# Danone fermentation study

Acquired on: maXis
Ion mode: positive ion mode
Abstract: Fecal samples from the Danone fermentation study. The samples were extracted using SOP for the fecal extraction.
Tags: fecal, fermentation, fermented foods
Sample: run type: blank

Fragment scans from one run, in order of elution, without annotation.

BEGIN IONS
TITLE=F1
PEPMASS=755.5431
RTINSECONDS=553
81.0310 33
87.0439 56
99.0797 64
101.0951 43
115.0749 60
117.0902 85
157.1212 98
175.1315 100
186.1207 46
215.1417 53
233.1726 78
244.1623 33
267.1768 41
273.1914 34
305.8730 64
325.2203 43
331.2274 35
409.2624 59
438.2906 74
447.2910 48
467.3068 33
496.3325 38
505.3330 48
525.3511 76
554.3665 36
621.4155 42
679.4687 35
737.5087 37
END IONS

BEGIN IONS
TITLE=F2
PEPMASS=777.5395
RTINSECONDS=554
87.0440 12
99.0808 9
100.0871 8
117.0918 16
157.1220 18
175.1305 12
198.1225 7
203.1272 12
258.1656 9
261.1151 8
267.1741 7
291.2396 10
309.6870 10
314.2318 7
347.2475 10
363.9097 13
417.2439 7
466.3585 8
487.3237 8
505.3425 8
592.4466 8
737.5078 9
774.5388 12
774.9766 8
775.0670 20
775.5533 21
775.6089 9
777.5383 100
END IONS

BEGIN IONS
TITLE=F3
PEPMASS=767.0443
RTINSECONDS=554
87.0448 4
99.0809 5
117.0917 2
157.1196 4
206.1388 5
264.1793 3
505.3351 3
763.0073 2
763.2030 5
763.5193 6
763.8466 6
764.0176 3
764.1941 71
764.4098 3
764.5260 100
764.8627 56
764.9670 3
765.1967 36
765.2629 3
765.5336 19
END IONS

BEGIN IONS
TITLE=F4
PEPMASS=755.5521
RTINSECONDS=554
81.0298 45
99.0802 86
101.0945 52
115.0723 37
117.0905 100
157.1221 77
175.1337 58
233.1751 47
247.8307 37
267.1774 90
286.8584 45
305.8686 32
306.2038 49
325.2216 70
351.2260 33
389.2484 36
409.2694 37
438.2881 40
445.2764 32
447.2909 45
467.3104 77
496.3293 58
505.3349 57
525.3508 59
554.3733 39
563.3698 35
679.4585 40
737.5161 36
END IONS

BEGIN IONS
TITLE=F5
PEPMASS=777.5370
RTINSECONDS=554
101.0927 9
117.0905 7
157.1205 11
167.1359 6
186.1263 6
200.9960 7
203.1237 11
215.1385 5
264.1808 6
273.1758 5
281.2081 9
302.2096 12
337.0971 7
364.7933 5
368.1898 6
444.7651 6
505.3260 5
525.3566 8
563.3613 7
583.9105 6
679.4580 9
698.4307 6
734.4939 6
734.9972 10
768.5281 6
774.6984 7
775.5539 27
777.5368 100
END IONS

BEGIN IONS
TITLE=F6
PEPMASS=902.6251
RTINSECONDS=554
137.1080 6
157.1131 7
175.1308 8
177.9843 6
215.1643 9
235.9530 6
244.1672 10
273.1922 6
279.0988 7
320.7462 7
337.1042 20
353.0891 7
365.1316 7
369.2261 6
587.5450 6
732.6372 8
732.6819 8
733.6440 9
816.0558 16
829.9880 6
866.5413 7
878.5837 10
899.3057 7
899.5983 7
899.7357 7
900.2376 6
900.3027 6
902.6307 100
END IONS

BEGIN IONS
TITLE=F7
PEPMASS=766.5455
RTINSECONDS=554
81.0305 3
87.0455 4
99.0780 5
115.0754 2
117.0902 6
157.1226 6
175.1320 2
186.1305 3
206.1385 3
233.1766 4
235.1652 3
302.2076 3
389.2478 3
438.2913 5
525.8589 3
737.4979 3
762.5231 8
762.8697 6
763.0157 11
763.2053 7
763.5256 8
763.8435 9
764.0288 6
764.1942 81
764.5293 100
764.7739 3
764.8637 74
764.9706 3
END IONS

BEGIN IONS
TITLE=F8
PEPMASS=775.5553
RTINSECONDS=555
87.0429 60
95.1068 21
99.0818 59
117.0905 25
118.0961 22
136.9945 23
166.1727 24
175.1277 22
186.1205 22
203.1408 31
232.1175 22
261.1100 25
267.1212 20
337.1051 51
339.0264 32
363.9001 22
389.2533 30
410.3392 20
438.2773 24
441.3135 25
505.3161 22
521.8887 21
530.3705 22
541.9752 22
603.1862 31
771.8754 21
772.8468 22
775.5615 100
END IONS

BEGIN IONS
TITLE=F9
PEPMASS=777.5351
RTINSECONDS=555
81.0264 6
87.0470 6
99.0797 7
101.0950 10
117.0893 18
131.0359 6
157.1193 10
175.1364 12
200.1264 6
206.1396 6
215.1483 7
233.1727 7
243.1569 7
244.1701 9
267.1866 6
293.1982 10
302.1924 7
337.0920 6
338.2150 5
447.2947 6
525.3658 7
632.4099 5
693.9944 5
737.5111 5
774.1765 5
775.0567 33
775.5585 22
777.5315 100
END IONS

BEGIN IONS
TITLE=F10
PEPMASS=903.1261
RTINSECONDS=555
115.0757 7
117.0884 6
175.1316 9
247.1142 5
269.1488 5
273.2014 11
293.7209 6
302.2021 6
337.0984 6
365.1133 5
369.2694 7
485.3575 6
560.4542 5
732.6487 15
733.5851 5
733.6308 8
735.4562 11
736.4613 9
738.4996 6
768.8002 5
816.0711 5
899.3339 5
899.6265 7
899.9248 5
900.1515 23
900.6630 25
901.1302 10
903.1222 100
END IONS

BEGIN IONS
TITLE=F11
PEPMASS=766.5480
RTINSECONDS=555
99.0812 7
101.0707 3
117.0902 5
157.1232 7
206.1386 7
313.1978 2
331.2080 3
364.2420 2
409.2640 3
438.2737 2
467.2852 3
496.3336 4
496.8283 2
554.8742 3
621.4080 3
679.4626 4
737.5020 4
738.5200 2
762.5134 6
762.8823 5
763.0167 10
763.2108 9
763.5240 8
763.8383 6
764.1923 63
764.5275 100
764.7003 3
764.8602 67
END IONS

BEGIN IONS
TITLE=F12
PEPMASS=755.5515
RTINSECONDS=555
81.0317 48
87.0428 52
99.0808 72
101.0953 40
117.0900 100
157.1182 65
175.1291 46
233.1722 76
244.1661 36
247.8302 74
267.1771 52
325.2173 37
331.2151 42
389.2533 44
409.2682 80
438.2891 77
438.7913 49
447.2989 38
467.3148 56
467.8077 46
495.3207 38
496.3270 68
496.8319 40
505.3357 35
554.3604 35
554.8680 41
583.8885 36
737.5021 39
END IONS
